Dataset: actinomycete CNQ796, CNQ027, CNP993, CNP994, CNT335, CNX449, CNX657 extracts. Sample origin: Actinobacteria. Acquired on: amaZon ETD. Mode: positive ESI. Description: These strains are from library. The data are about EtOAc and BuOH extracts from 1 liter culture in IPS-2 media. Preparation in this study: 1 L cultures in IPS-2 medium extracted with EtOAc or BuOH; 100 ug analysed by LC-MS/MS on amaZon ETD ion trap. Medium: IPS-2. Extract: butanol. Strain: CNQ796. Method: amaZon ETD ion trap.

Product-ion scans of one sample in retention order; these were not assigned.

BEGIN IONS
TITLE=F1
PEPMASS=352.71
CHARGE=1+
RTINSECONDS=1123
259.26 2
263.63 2
277.17 2
295.34 2
301.88 2
309.89 2
321.12 4
323.24 5
328.57 4
329.34 100
329.64 11
330.33 19
331.33 9
331.52 3
332.95 4
333.44 4
334.22 7
335.37 3
336.21 4
342.68 3
343.16 2
345.26 2
347.06 2
END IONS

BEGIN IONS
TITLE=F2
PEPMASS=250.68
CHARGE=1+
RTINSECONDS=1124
109.50 10
111.62 6
123.45 7
138.62 10
153.50 5
155.13 20
167.38 7
169.38 44
183.00 37
190.02 9
191.19 28
193.34 21
195.25 34
196.89 25
203.00 20
206.17 21
209.23 45
209.89 41
210.75 10
212.38 61
215.26 32
216.13 59
222.25 10
223.38 20
226.08 28
227.05 15
228.02 24
229.03 24
229.64 59
231.26 100
232.38 62
233.17 43
234.25 63
240.00 14
241.13 60
242.51 18
END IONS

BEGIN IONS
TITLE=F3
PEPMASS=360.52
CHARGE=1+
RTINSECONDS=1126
185.34 10
191.26 13
207.28 13
217.01 14
239.18 14
257.42 15
279.51 9
282.50 19
283.22 100
283.51 10
284.22 10
285.01 15
286.33 12
287.36 11
301.25 21
303.38 12
306.59 13
315.16 20
316.13 12
320.01 10
320.90 12
323.22 13
325.20 20
331.28 11
334.49 11
336.01 14
339.55 23
339.98 13
340.51 10
341.22 85
341.55 21
342.34 52
343.24 25
343.84 39
344.21 34
351.51 19
END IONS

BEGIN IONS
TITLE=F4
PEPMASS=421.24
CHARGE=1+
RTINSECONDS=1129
203.26 11
225.11 23
239.22 21
280.14 11
281.04 11
292.05 8
305.88 11
308.24 18
315.13 13
335.13 8
348.20 11
354.14 15
359.20 100
359.47 21
360.24 21
365.21 8
367.13 10
374.21 13
375.11 12
376.25 9
377.04 17
384.11 20
385.72 18
389.27 10
390.63 9
395.03 15
400.51 20
401.68 25
402.20 20
403.18 30
404.22 29
405.28 32
406.33 14
410.13 18
413.13 13
414.01 10
END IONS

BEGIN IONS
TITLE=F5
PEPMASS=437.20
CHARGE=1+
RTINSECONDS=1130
225.18 100
239.17 39
250.35 40
252.38 23
253.15 45
254.17 28
268.19 42
274.13 23
297.50 21
300.30 17
303.16 76
352.00 19
357.43 32
363.19 22
365.28 18
367.51 18
374.07 31
382.76 18
390.63 25
391.33 21
393.09 36
397.89 21
399.83 28
402.15 31
404.06 17
405.27 23
413.75 22
417.21 33
418.26 77
419.58 52
420.09 78
421.17 36
425.63 19
426.70 41
427.76 22
429.48 25
END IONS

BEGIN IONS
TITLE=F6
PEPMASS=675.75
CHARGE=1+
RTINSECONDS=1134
231.13 3
303.29 5
321.38 6
336.48 3
338.36 100
338.66 10
339.42 20
381.26 3
397.22 3
405.89 4
437.38 3
543.53 4
552.37 3
573.63 5
581.47 4
590.38 4
600.64 4
605.18 3
618.48 4
619.17 3
626.63 8
628.51 4
631.36 4
634.61 5
636.51 9
637.04 4
638.59 4
639.47 4
645.76 4
657.31 4
658.30 6
658.78 9
660.21 6
663.01 3
664.38 3
665.02 11
END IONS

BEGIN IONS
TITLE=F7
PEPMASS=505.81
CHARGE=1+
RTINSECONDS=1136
300.18 28
321.18 26
324.50 31
331.02 31
341.13 22
371.21 33
382.85 36
384.76 27
386.79 30
390.26 23
407.13 29
429.31 24
433.17 26
445.16 48
447.24 27
449.63 68
455.26 23
459.34 36
460.25 34
462.22 60
468.07 49
468.63 47
469.29 37
470.24 49
470.67 24
477.26 23
479.33 40
483.88 58
486.28 68
487.19 100
488.18 45
489.09 51
489.56 39
495.38 42
496.28 32
505.61 25
END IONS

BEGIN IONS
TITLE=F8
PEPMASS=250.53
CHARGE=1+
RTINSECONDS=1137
101.02 25
106.01 12
120.42 17
135.38 11
139.38 18
153.51 34
159.62 19
169.38 21
173.29 41
175.26 25
176.38 14
191.23 47
193.50 11
199.25 11
205.51 17
208.12 7
209.22 55
209.96 11
210.88 6
211.42 7
216.00 7
221.01 17
222.25 11
223.12 9
227.06 100
228.12 17
229.07 26
231.09 23
232.22 54
232.95 50
233.40 30
235.12 35
235.63 20
240.33 41
241.00 7
242.48 41
END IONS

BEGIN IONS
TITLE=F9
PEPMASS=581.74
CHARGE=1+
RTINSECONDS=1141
263.06 36
293.20 41
338.26 24
349.26 26
423.08 31
433.16 26
436.27 69
469.49 30
477.22 26
503.38 29
506.28 30
512.17 28
521.13 25
522.68 26
537.96 35
539.76 44
540.63 25
541.72 29
543.92 58
544.51 27
550.80 24
554.47 27
562.46 78
563.06 61
564.11 90
564.42 49
565.26 29
565.79 57
566.22 37
569.13 35
571.20 50
571.63 34
572.25 39
572.76 33
574.26 41
575.26 100
END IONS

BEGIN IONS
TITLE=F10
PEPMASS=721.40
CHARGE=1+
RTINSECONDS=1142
397.13 26
549.63 20
578.26 37
588.74 20
608.74 36
621.29 42
627.17 26
629.38 79
635.47 38
636.44 23
637.49 39
638.51 25
642.13 31
645.06 20
669.68 40
671.43 28
673.46 32
678.40 21
683.87 26
684.63 45
685.61 84
687.43 21
695.41 25
701.22 39
701.95 92
702.35 39
703.35 57
704.31 27
704.51 21
705.48 100
706.34 22
707.87 30
710.28 30
712.97 35
715.01 32
719.33 37
END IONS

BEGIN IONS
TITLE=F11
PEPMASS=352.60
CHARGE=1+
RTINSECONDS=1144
167.55 3
181.37 2
189.38 3
217.31 10
239.25 4
261.51 2
268.04 3
277.28 2
288.01 2
293.13 4
295.13 4
305.19 2
306.00 2
308.03 3
309.32 3
311.06 4
312.13 4
321.37 2
325.87 3
326.50 2
328.38 5
329.41 100
329.64 20
330.41 22
331.47 6
331.86 13
332.97 6
333.30 5
333.93 2
334.37 2
335.29 6
336.27 6
337.27 3
342.76 2
346.83 4
350.99 4
END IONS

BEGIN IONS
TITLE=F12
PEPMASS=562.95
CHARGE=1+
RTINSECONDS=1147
220.38 46
359.38 40
377.38 45
392.13 41
396.51 42
399.26 41
414.13 41
418.01 40
420.26 43
427.88 61
429.17 45
448.20 67
463.15 45
464.88 47
471.19 51
472.63 64
473.32 40
497.39 43
502.27 45
503.29 71
505.37 68
522.26 53
526.91 71
529.00 60
536.18 54
538.21 43
542.63 54
543.30 56
543.87 70
544.36 63
545.67 89
546.28 100
547.38 82
549.38 56
550.30 55
553.26 45
END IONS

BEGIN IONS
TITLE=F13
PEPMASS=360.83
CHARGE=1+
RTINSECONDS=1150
200.25 9
207.12 20
243.13 11
248.32 9
251.07 10
282.15 9
283.17 72
283.80 21
284.23 19
288.08 10
293.13 10
296.13 14
298.77 23
314.18 15
315.21 10
316.21 10
318.88 15
319.75 8
321.15 22
322.63 9
323.27 9
324.84 22
326.17 12
326.82 9
328.26 8
330.13 16
331.12 11
331.91 13
339.13 13
341.26 42
341.51 13
342.17 39
343.14 100
343.82 31
353.26 14
353.76 16
END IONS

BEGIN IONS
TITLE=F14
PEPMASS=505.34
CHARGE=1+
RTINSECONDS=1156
257.38 21
301.14 33
321.50 20
326.32 19
364.26 18
371.18 29
389.19 41
390.27 22
391.73 17
394.93 22
414.19 21
430.51 33
446.85 41
447.31 26
458.05 29
459.04 33
465.01 28
466.62 24
467.69 43
468.64 54
469.16 22
470.73 17
472.14 22
482.63 29
483.44 21
484.38 22
485.32 24
486.20 100
487.29 50
488.09 24
489.13 69
490.60 26
492.14 22
492.91 22
495.04 36
495.63 53
END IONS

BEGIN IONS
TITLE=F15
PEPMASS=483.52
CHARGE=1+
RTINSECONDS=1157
175.34 18
176.27 23
233.18 98
251.36 29
263.13 18
291.24 56
309.23 26
354.18 100
355.28 16
367.08 24
369.33 17
402.13 22
416.56 18
417.88 21
437.76 19
438.48 26
439.54 22
440.91 16
444.75 19
445.72 27
446.24 17
448.09 25
450.26 22
453.26 25
462.01 34
464.23 34
464.80 17
465.26 35
465.97 29
467.93 18
468.56 29
470.76 16
473.16 54
473.72 20
474.26 26
475.13 22
END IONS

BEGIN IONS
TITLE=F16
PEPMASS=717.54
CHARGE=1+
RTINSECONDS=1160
299.88 34
395.18 66
413.26 34
422.38 34
456.15 32
471.05 33
476.01 50
506.01 40
509.54 32
531.12 46
552.13 32
573.38 48
584.17 38
602.49 32
603.42 48
620.26 32
626.88 45
627.38 42
638.13 35
662.89 96
663.26 67
670.26 34
671.13 32
681.54 32
682.44 100
682.81 45
684.35 41
686.61 85
697.70 37
698.38 100
699.64 84
700.85 38
703.81 35
705.13 72
706.76 32
707.76 71
END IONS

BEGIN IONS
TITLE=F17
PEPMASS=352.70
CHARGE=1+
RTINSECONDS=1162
133.52 2
225.26 3
232.26 2
247.30 2
255.50 2
273.19 2
310.14 3
311.32 3
315.01 3
318.76 3
325.46 4
329.34 100
329.54 23
330.38 26
330.64 4
331.32 7
332.11 3
332.43 3
333.33 7
334.17 6
335.27 3
336.08 6
337.27 4
342.16 2
343.13 3
END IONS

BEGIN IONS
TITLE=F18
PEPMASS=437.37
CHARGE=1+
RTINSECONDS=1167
162.42 22
225.26 81
235.30 31
239.15 22
240.17 23
250.20 50
254.22 54
282.20 25
303.12 100
304.26 19
308.01 20
311.96 41
333.25 21
359.24 27
362.22 25
366.88 19
369.13 19
379.76 24
391.15 30
393.23 18
393.76 20
399.79 40
401.18 26
408.08 29
415.66 19
417.77 18
418.31 34
419.17 43
420.26 47
421.33 58
421.56 25
423.55 44
424.40 34
427.07 22
427.83 22
432.26 18
END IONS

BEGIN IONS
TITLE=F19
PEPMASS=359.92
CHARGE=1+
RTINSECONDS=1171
137.51 12
202.38 12
235.16 13
237.01 13
247.38 31
263.38 21
273.13 19
279.63 11
281.95 14
283.20 100
284.27 20
287.13 14
291.76 11
298.50 13
313.76 12
315.11 18
316.30 14
319.94 41
321.63 20
323.28 16
323.51 13
324.38 16
328.10 13
329.21 30
330.76 20
335.74 18
338.04 47
340.20 99
341.00 79
341.40 39
342.31 56
343.26 35
347.12 42
348.63 17
350.01 28
351.10 40
END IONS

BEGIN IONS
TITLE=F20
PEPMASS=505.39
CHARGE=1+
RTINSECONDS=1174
249.26 27
267.17 23
326.25 22
329.26 40
331.13 23
336.92 35
338.32 36
340.00 34
354.13 40
372.17 56
387.18 25
388.26 34
389.23 34
392.29 25
408.26 37
414.26 28
429.38 50
430.27 36
442.22 22
447.31 95
454.01 24
464.82 38
466.06 40
469.38 45
470.30 35
476.26 56
480.88 21
486.27 34
487.24 91
488.26 100
489.12 58
489.64 55
490.23 30
495.88 38
496.76 32
497.94 34
END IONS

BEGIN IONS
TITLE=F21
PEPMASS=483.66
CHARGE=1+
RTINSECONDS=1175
175.41 56
233.34 100
251.26 26
287.14 29
291.22 92
337.15 22
338.08 26
354.20 47
355.18 25
359.13 26
368.38 58
388.26 24
398.26 28
407.28 24
423.68 22
425.31 36
432.76 35
436.16 35
439.47 28
441.62 40
445.14 28
447.76 29
449.10 38
452.63 27
460.13 28
464.11 59
464.72 30
465.38 44
466.01 48
467.12 75
467.45 22
468.10 27
471.67 24
472.92 30
474.26 25
476.76 28
END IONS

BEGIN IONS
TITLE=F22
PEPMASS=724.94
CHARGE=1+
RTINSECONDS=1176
399.13 39
467.38 55
469.26 40
477.13 34
503.24 54
518.17 33
524.77 64
526.26 29
556.76 29
562.26 34
576.44 47
593.13 54
599.51 34
615.63 48
620.51 74
623.38 61
637.31 81
643.16 42
645.50 32
656.34 58
664.25 29
685.06 27
685.51 63
687.08 32
687.68 46
691.34 52
692.01 30
699.01 30
700.63 41
704.79 55
705.37 100
706.08 61
707.60 82
708.29 53
714.16 58
716.13 78
END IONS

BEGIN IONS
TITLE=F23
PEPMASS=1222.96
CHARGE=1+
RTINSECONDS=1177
716.12 5
878.08 13
1040.11 33
1040.39 3
1041.09 3
1222.92 100
1223.18 35
END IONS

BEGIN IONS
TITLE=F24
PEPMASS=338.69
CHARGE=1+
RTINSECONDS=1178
109.77 3
125.51 4
149.32 5
163.44 3
177.31 8
183.99 4
205.32 5
221.34 5
223.29 5
226.29 5
233.20 4
240.30 4
247.38 8
254.46 4
265.75 2
268.26 3
282.44 6
295.25 2
303.37 100
303.62 8
304.42 15
318.97 4
320.19 3
321.36 89
321.55 11
322.38 21
322.65 3
323.31 2
END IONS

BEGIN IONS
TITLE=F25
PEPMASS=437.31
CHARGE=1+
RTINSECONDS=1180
225.25 62
239.29 50
250.18 43
254.23 42
257.25 24
268.20 18
303.08 95
315.88 21
324.96 20
353.22 29
362.21 22
373.51 31
378.34 25
379.14 27
382.00 22
392.04 25
394.88 24
404.23 27
406.19 39
414.60 20
417.63 36
418.30 38
418.86 26
419.33 66
419.69 36
420.13 38
420.65 25
421.35 57
421.58 21
422.26 48
423.13 22
425.09 29
427.24 25
427.68 100
429.76 19
431.01 33
END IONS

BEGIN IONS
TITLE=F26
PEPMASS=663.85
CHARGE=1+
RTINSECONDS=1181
314.22 13
337.39 14
339.35 36
354.26 11
437.24 27
459.23 12
461.32 16
495.29 36
496.32 24
523.53 23
551.33 85
551.58 24
552.34 27
555.31 14
589.36 11
601.17 12
607.40 86
607.67 16
608.39 40
610.38 10
611.37 25
619.35 14
626.34 56
627.14 19
630.14 10
630.74 21
633.06 14
644.33 100
644.56 17
645.39 60
645.70 10
646.66 14
647.36 20
653.58 36
653.91 34
656.13 19
END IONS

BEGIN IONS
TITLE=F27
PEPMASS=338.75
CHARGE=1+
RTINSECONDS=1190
135.53 7
149.44 4
163.44 8
177.32 6
198.32 4
205.31 5
219.39 5
226.26 3
233.29 5
247.29 4
248.28 3
251.26 3
252.46 4
254.39 13
268.35 7
281.01 2
282.40 4
295.19 3
296.38 4
301.36 2
302.32 2
303.37 98
303.61 20
304.43 22
305.27 3
312.01 3
319.18 3
320.10 5
321.35 100
321.59 17
322.38 25
323.01 5
323.39 2
327.51 4
329.76 2
338.70 3
END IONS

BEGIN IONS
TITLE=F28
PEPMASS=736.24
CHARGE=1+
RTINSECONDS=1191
289.13 30
322.26 25
366.76 31
437.19 39
508.13 27
537.26 40
540.16 32
563.34 32
595.57 31
616.63 28
620.27 100
621.36 61
622.76 30
635.47 26
636.49 59
639.33 49
643.13 39
670.01 43
688.36 35
689.99 48
692.63 45
696.93 36
698.39 52
699.10 47
699.50 40
700.17 32
703.26 25
705.64 32
714.38 68
716.29 74
718.27 31
719.30 32
720.52 33
725.51 34
726.12 36
727.63 64
END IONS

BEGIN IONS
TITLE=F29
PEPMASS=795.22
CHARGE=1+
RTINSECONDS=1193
301.01 39
408.88 35
437.16 92
489.26 83
496.38 36
500.13 75
581.26 62
588.38 42
624.58 51
637.63 58
653.38 85
659.01 55
666.88 42
679.72 36
680.57 53
692.26 60
695.28 74
719.38 70
722.55 54
727.51 35
738.17 48
746.38 40
749.51 100
756.73 48
757.88 58
759.19 44
759.82 64
760.84 69
766.76 40
773.88 44
774.88 96
775.79 74
776.74 65
777.38 74
778.51 75
784.38 37
END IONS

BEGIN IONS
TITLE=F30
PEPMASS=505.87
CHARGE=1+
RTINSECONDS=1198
179.26 37
197.26 24
211.38 30
260.13 25
313.30 28
329.21 30
355.01 50
360.32 42
371.06 37
401.88 34
418.50 39
436.13 33
438.33 46
446.59 43
447.18 31
449.51 32
457.01 29
460.41 37
461.14 29
467.53 52
468.69 27
469.68 96
470.72 100
471.15 39
486.50 49
487.26 78
488.23 63
488.60 24
489.15 65
489.41 28
490.16 60
492.63 71
493.64 25
495.63 25
497.64 28
499.55 38
END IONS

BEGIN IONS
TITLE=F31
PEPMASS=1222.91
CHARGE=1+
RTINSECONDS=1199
716.01 4
717.01 2
878.06 9
878.28 2
1040.14 34
1040.40 3
1041.15 4
1162.26 3
1222.86 100
1223.15 35
END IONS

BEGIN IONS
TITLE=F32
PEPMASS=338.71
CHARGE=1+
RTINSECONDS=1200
136.15 2
149.45 5
151.55 5
163.34 4
170.42 3
177.36 5
195.54 3
207.21 4
209.17 2
212.46 4
219.53 7
220.14 3
239.63 3
240.33 5
247.44 5
253.12 2
263.75 2
265.17 4
268.41 6
279.14 4
280.26 3
282.19 5
290.63 3
295.37 3
299.76 4
303.36 98
303.58 6
304.35 16
309.26 4
317.76 5
318.89 2
320.21 5
321.35 100
321.65 8
322.41 26
328.75 3
END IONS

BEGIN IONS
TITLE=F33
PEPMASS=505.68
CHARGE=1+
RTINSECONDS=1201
201.26 27
261.38 37
262.26 25
279.01 26
280.31 31
301.16 38
305.13 26
313.26 33
343.26 40
344.36 46
348.13 38
372.18 47
412.26 26
423.13 26
429.33 41
436.38 27
437.17 48
447.30 38
448.64 46
449.71 26
461.13 39
462.36 55
466.72 38
468.61 39
478.26 100
479.88 36
482.26 31
486.29 45
487.15 63
488.20 41
489.07 46
489.59 36
490.01 34
494.01 37
495.72 46
496.81 35
END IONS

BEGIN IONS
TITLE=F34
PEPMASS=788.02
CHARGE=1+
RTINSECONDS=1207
483.26 26
497.13 21
598.26 22
600.63 22
621.13 23
625.42 41
642.26 22
648.13 21
651.38 27
652.25 36
660.51 26
669.92 23
704.17 32
706.76 23
707.22 32
707.63 36
713.47 36
731.56 31
737.95 32
743.66 24
747.26 31
750.05 47
751.17 77
751.81 43
752.43 28
754.14 27
755.38 27
759.96 37
762.26 30
768.03 100
769.41 29
770.39 25
771.16 47
772.01 33
776.88 46
778.01 23
END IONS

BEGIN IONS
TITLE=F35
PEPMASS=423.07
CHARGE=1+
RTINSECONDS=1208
216.26 11
225.25 100
226.22 22
239.19 71
241.09 11
287.21 10
329.13 16
343.13 14
352.51 16
359.13 12
361.17 11
362.76 15
366.13 18
366.87 13
367.69 12
368.76 19
370.88 16
376.77 13
385.64 33
389.26 14
391.23 12
397.13 27
401.05 15
403.28 32
403.84 47
404.26 23
404.86 19
405.25 53
405.69 13
406.29 16
407.23 17
412.45 32
413.73 36
414.38 16
415.01 14
415.76 11
END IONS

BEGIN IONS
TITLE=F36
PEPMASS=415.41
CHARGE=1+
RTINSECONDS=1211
119.49 8
133.26 8
162.88 20
199.42 9
203.20 11
213.33 11
233.13 9
275.26 7
276.63 7
295.15 17
301.28 9
303.18 15
316.18 8
326.23 7
327.39 10
333.33 7
342.79 16
343.29 16
349.13 9
355.26 10
356.13 8
369.03 10
375.71 7
378.77 17
379.33 18
387.76 8
390.96 9
393.13 9
393.68 7
395.73 10
396.29 33
397.24 100
397.61 30
398.30 43
399.19 26
406.67 10
END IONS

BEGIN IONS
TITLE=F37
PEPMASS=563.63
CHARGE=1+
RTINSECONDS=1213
242.38 42
323.88 32
335.11 35
335.30 32
374.26 67
380.13 31
393.29 32
403.17 40
425.88 45
445.21 38
449.76 37
485.38 34
487.31 39
498.76 45
505.36 76
506.28 35
514.26 45
516.13 40
516.99 41
526.09 61
526.89 41
527.70 62
528.04 32
529.40 38
532.19 31
541.00 72
542.13 37
543.56 46
544.33 31
545.29 100
545.84 43
553.79 35
555.10 35
555.88 30
556.71 89
563.40 49
END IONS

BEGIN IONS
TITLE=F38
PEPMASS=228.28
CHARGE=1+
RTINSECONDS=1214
119.59 10
120.00 7
129.53 4
133.47 8
149.39 8
151.46 5
175.39 90
175.64 10
176.40 16
186.21 4
187.13 100
188.09 9
191.38 7
193.35 86
193.66 11
194.24 6
205.09 8
209.16 13
209.38 5
210.37 27
211.31 38
211.71 5
212.25 6
218.63 4
END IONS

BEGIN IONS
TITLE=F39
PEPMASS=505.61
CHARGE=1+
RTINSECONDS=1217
168.38 24
250.24 38
278.53 41
280.23 44
370.88 33
375.26 42
375.88 24
392.65 28
394.63 22
417.76 39
418.26 21
425.22 24
433.31 24
447.41 21
448.17 25
450.38 48
455.26 24
459.09 24
460.11 41
461.27 25
466.01 25
468.71 39
470.10 22
472.04 28
476.88 36
483.13 23
486.24 70
487.62 35
488.25 39
489.26 100
490.26 26
491.43 64
496.00 53
497.16 35
498.38 32
500.38 26
END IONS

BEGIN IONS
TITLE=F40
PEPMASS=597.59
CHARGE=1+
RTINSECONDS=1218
235.75 8
290.26 6
301.22 7
323.30 14
333.42 21
337.31 22
351.32 100
351.56 20
352.32 27
352.63 8
354.26 9
355.36 9
369.34 30
407.01 12
438.04 7
462.06 12
480.63 7
482.43 10
487.63 6
499.45 7
503.63 9
510.20 10
526.88 11
551.48 7
559.64 8
561.70 8
577.65 7
578.19 11
578.70 13
579.50 38
579.68 10
580.61 28
580.99 12
587.38 8
588.38 12
590.26 8
END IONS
